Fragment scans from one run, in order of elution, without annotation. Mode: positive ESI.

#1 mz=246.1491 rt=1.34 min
```
96.0813|10
114.0905|6
133.0655|14
136.0733|100
142.0700|21
151.0752|73
152.0389|16
160.0800|49
170.0479|27
188.0585|27
206.0684|11
```

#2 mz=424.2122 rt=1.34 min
```
84.9595|5
170.0491|6
198.0433|76
199.0453|9
216.0542|100
217.0572|8
234.0644|38
265.1229|12
283.1331|12
301.1447|12
311.1282|46
312.1330|7
329.1380|16
```

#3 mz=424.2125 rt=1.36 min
```
170.0489|5
198.0435|89
199.0460|5
216.0544|100
217.0564|7
234.0653|43
265.1216|14
283.1325|20
284.1347|5
301.1428|18
311.1273|57
312.1294|7
329.1380|18
330.1458|5
```

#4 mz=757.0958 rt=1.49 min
```
136.0736|25
140.0687|5
644.0076|100
645.0200|20
```

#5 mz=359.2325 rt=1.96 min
```
202.1053|8
211.1111|5
237.1423|24
246.1492|100
249.1562|67
250.1593|5
265.1233|15
266.1270|7
283.1329|22
284.1399|5
301.1415|15
302.1430|5
311.1277|7
```

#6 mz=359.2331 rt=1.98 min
```
160.0808|5
211.1086|7
237.1430|25
246.1490|100
249.1570|76
250.1633|7
265.1235|30
266.1215|6
283.1330|28
284.1297|8
287.1234|5
301.1448|19
302.1494|6
311.1278|12
329.1402|12
```

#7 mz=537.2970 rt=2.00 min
```
249.1571|19
265.1237|23
283.1334|12
301.1448|26
311.1288|100
312.1340|21
329.1386|76
330.1379|14
491.2863|20
492.3021|5
```

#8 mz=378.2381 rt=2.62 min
```
336.2304|11
360.2217|6
376.2199|5
378.2345|100
```

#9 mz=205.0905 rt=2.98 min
```
100.9904|76
104.0314|9
113.0354|15
119.0020|15
126.0427|21
135.0488|8
137.0116|10
139.0523|39
143.0008|10
145.0165|100
148.0567|14
152.0592|9
161.0116|8
161.0636|34
163.0268|75
181.0389|16
183.0778|17
189.0427|70
```

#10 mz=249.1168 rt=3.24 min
```
100.9911|36
126.0419|15
139.0521|33
145.0172|82
161.0123|14
161.0652|75
163.0284|63
174.0697|12
181.0397|17
183.0765|27
189.0430|100
190.0459|10
205.0897|22
207.0542|68
227.1038|52
233.0704|90
234.0720|12
249.1159|44
```

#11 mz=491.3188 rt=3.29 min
```
369.8855|5
437.2369|8
489.3040|35
491.3227|100
```

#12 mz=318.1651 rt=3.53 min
```
233.0717|54
237.1454|56
315.6563|100
```

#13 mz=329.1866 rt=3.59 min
```
89.0601|100
111.0410|13
133.0853|46
177.1109|36
```

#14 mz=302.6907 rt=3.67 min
```
96.0814|20
114.0923|6
166.1567|10
219.1287|5
228.1380|37
229.1392|5
237.1419|50
246.1496|22
253.1629|9
259.1498|6
262.1692|7
265.1231|8
271.1765|9
276.1756|11
285.1828|17
293.6842|60
294.1881|18
302.6910|100
```

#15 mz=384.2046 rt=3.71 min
```
89.0589|3
133.0827|4
177.1112|3
271.1274|2
278.1003|3
381.6940|7
384.2047|100
```

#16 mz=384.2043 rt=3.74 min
```
89.0576|8
133.0864|10
194.8586|8
384.2031|100
```

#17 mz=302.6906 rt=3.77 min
```
184.0267|6
228.1317|8
237.1421|7
239.1601|11
252.1609|5
254.1745|7
262.1714|17
263.1791|6
265.1169|5
267.1720|9
271.1767|5
272.1814|5
276.1790|17
282.1479|6
285.1830|13
293.6861|84
294.1835|15
302.6913|100
```

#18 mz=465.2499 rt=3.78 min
```
87.0442|3
133.0888|2
219.0547|2
233.0684|2
261.1322|4
277.0963|2
305.1588|2
349.1829|6
393.2054|2
405.2123|2
437.2349|2
438.2338|2
440.2273|3
462.2428|11
462.7413|14
463.2429|4
463.3297|9
465.2490|100
```

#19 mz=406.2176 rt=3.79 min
```
89.0592|10
133.0869|5
205.0930|5
207.0521|8
233.0702|10
251.0862|5
403.2083|7
403.7191|6
406.2171|100
```

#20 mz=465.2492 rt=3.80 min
```
463.2491|5
463.3253|100
465.2489|47
```

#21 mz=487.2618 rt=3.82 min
```
133.0844|2
265.0883|1
305.1599|3
306.1591|2
349.1804|2
393.2159|3
437.2334|4
484.2534|17
484.7556|13
485.2536|6
487.2606|100
```

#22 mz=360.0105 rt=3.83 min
```
96.0806|47
228.1375|50
237.1417|40
246.1446|36
258.1597|27
293.1940|26
293.6882|100
294.1867|53
350.2266|99
350.7256|74
351.2378|26
```

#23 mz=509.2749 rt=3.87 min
```
89.0585|1
133.0824|1
261.1285|2
287.0618|1
305.1578|1
349.1811|2
393.2066|1
437.2371|2
481.2573|3
493.2657|2
506.2685|10
506.7632|6
507.2702|5
509.2746|100
```

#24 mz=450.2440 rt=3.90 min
```
177.1112|5
262.1298|3
435.3396|4
447.2312|9
447.7347|8
450.2422|100
```

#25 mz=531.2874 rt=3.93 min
```
221.1340|2
405.2039|3
437.2345|3
449.2307|2
481.2576|3
528.2757|5
528.7762|2
529.2795|3
531.2869|100
```

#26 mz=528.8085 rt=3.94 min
```
527.1106|100
```

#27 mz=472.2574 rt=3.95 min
```
133.0845|6
243.1208|4
312.9372|4
469.7469|7
472.2573|100
```

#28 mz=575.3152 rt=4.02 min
```
481.2616|5
572.3060|6
575.3130|100
```

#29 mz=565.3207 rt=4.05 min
```
476.1609|5
562.3191|17
563.3076|9
565.3208|100
```

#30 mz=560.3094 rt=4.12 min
```
157.0235|4
560.3084|100
```

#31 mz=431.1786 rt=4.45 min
```
124.9372|14
142.9490|1
185.1147|4
287.0632|12
288.0668|1
425.1634|1
431.1785|100
```

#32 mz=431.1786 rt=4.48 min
```
124.9370|15
185.1149|5
287.0630|14
288.0666|1
431.1783|100
```

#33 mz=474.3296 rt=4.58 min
```
229.1390|3
474.3314|100
```

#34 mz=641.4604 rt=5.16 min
```
641.4599|100
```

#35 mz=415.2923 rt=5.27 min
```
140.0681|17
415.2935|100
```

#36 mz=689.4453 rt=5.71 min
```
323.2577|6
686.4088|2
687.4271|6
689.4440|100
```

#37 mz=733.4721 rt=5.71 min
```
323.2651|5
730.4308|4
731.4609|3
733.4728|100
```

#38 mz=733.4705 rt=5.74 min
```
288.9192|2
323.2587|5
730.4446|2
731.4551|3
733.4725|100
```

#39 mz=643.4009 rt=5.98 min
```
343.1309|65
643.4031|100
```

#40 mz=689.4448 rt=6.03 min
```
226.9502|4
323.2563|3
657.3936|3
687.4260|46
689.4434|100
```

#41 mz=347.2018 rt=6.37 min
```
104.9710|14
153.0881|8
171.0987|61
172.1031|4
235.0705|100
```

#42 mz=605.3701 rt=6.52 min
```
200.9499|9
307.2623|14
371.1621|5
605.3679|100
```

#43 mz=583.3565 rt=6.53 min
```
81.0705|4
307.2649|4
318.2407|4
583.3577|100
```

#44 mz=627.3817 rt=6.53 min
```
288.9250|4
307.2610|5
542.0095|4
561.3336|4
624.0335|39
624.3665|5
624.8661|3
625.0311|9
627.3824|100
```

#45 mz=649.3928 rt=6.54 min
```
128.9530|3
307.2654|7
583.3617|4
583.8630|4
646.0549|3
646.3843|7
649.3953|100
```

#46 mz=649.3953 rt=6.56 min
```
133.0834|8
262.9181|5
646.3892|9
647.3722|6
649.3956|100
```

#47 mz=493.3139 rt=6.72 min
```
493.2473|4
493.3138|100
```

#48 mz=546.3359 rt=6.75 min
```
82.9502|4
307.2656|6
343.2226|6
371.1627|37
544.3436|4
546.3386|100
```

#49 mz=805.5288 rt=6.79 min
```
200.9501|1
307.2677|1
398.8951|1
803.5079|1
805.5287|100
```

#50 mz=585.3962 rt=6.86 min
```
227.2006|4
252.8934|1
307.2667|2
558.0135|2
582.3622|1
583.3612|1
585.3961|100
```

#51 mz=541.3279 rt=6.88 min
```
89.0578|1
133.0880|1
200.9506|3
227.1998|9
301.1380|1
475.2784|1
538.3231|2
541.3268|100
```

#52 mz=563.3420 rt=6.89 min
```
226.9522|3
227.2004|9
493.2964|2
497.2949|6
497.8100|4
498.3041|4
561.3909|4
563.3401|100
```

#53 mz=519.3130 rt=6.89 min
```
89.0594|2
227.2012|9
228.2031|2
516.3315|1
517.3223|1
517.3728|1
519.3141|100
```

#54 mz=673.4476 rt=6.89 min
```
216.9206|3
245.1486|3
307.2667|4
670.4241|10
671.4276|7
673.4504|100
```

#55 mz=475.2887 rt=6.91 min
```
89.0590|1
133.0827|1
227.2002|11
228.2022|2
277.0924|1
473.3451|2
475.2882|100
```

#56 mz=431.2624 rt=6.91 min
```
89.0575|2
133.0881|2
174.0720|6
196.0874|5
227.2016|51
228.2029|11
233.0683|3
309.2818|2
428.2560|2
429.2547|4
429.3184|10
431.2621|100
```

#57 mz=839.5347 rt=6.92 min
```
707.4564|1
839.5355|100
```

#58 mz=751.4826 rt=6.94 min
```
751.4820|100
```

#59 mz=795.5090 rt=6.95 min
```
619.4048|1
663.4307|3
664.4296|1
795.5082|100
```

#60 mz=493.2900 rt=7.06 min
```
120.9662|10
171.0978|22
251.0663|100
252.0721|6
363.1877|21
364.1982|5
381.1669|8
382.1700|4
493.2866|24
```

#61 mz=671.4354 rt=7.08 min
```
200.9488|2
216.9217|2
226.9490|2
668.4051|3
668.8958|2
669.4188|4
671.4343|100
```

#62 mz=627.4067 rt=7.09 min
```
90.9753|2
216.9240|2
542.0093|1
624.0327|14
625.0360|2
625.3889|2
627.4085|100
```

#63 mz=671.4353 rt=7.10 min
```
200.9486|2
533.1182|2
668.4083|5
668.9068|4
669.4079|3
671.4356|100
```

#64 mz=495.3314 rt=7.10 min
```
153.0859|4
158.9600|4
160.9978|4
171.1000|29
251.0655|39
252.0747|3
363.1911|22
381.1647|7
493.2887|12
495.3287|100
```

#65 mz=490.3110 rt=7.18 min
```
265.0824|24
487.3247|19
488.3481|7
490.3122|100
```

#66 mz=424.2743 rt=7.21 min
```
324.3238|43
424.2721|100
```

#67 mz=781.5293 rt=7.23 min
```
200.9533|1
781.5276|100
```

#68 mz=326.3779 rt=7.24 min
```
186.2200|22
326.3792|100
```

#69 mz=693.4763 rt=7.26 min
```
158.9665|1
226.9519|1
690.4097|1
693.4765|100
```

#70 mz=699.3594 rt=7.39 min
```
128.9529|1
158.9620|1
164.9238|1
226.9505|1
697.4451|1
699.3604|100
```

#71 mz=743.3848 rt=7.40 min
```
120.9879|2
128.9519|2
200.9538|3
216.9209|4
336.9283|2
741.4830|2
743.3868|100
```

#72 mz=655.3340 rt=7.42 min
```
651.9169|1
653.4246|1
655.3340|100
```

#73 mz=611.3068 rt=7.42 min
```
200.9516|1
611.3072|100
```

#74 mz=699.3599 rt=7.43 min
```
158.9642|5
200.9516|6
226.9507|6
227.1986|8
696.4292|6
697.4496|8
699.3605|100
```

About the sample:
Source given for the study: Marine Sediment
MS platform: impact
Sample: material: marine reef sediment; extract: 50% methanol; method: C18 RP-UHPLC, positive mode, Bruker maXis Impact
Title: SEED Sediment Samples Dec 2018
Tags: Marine Sediment, Reef, Soil
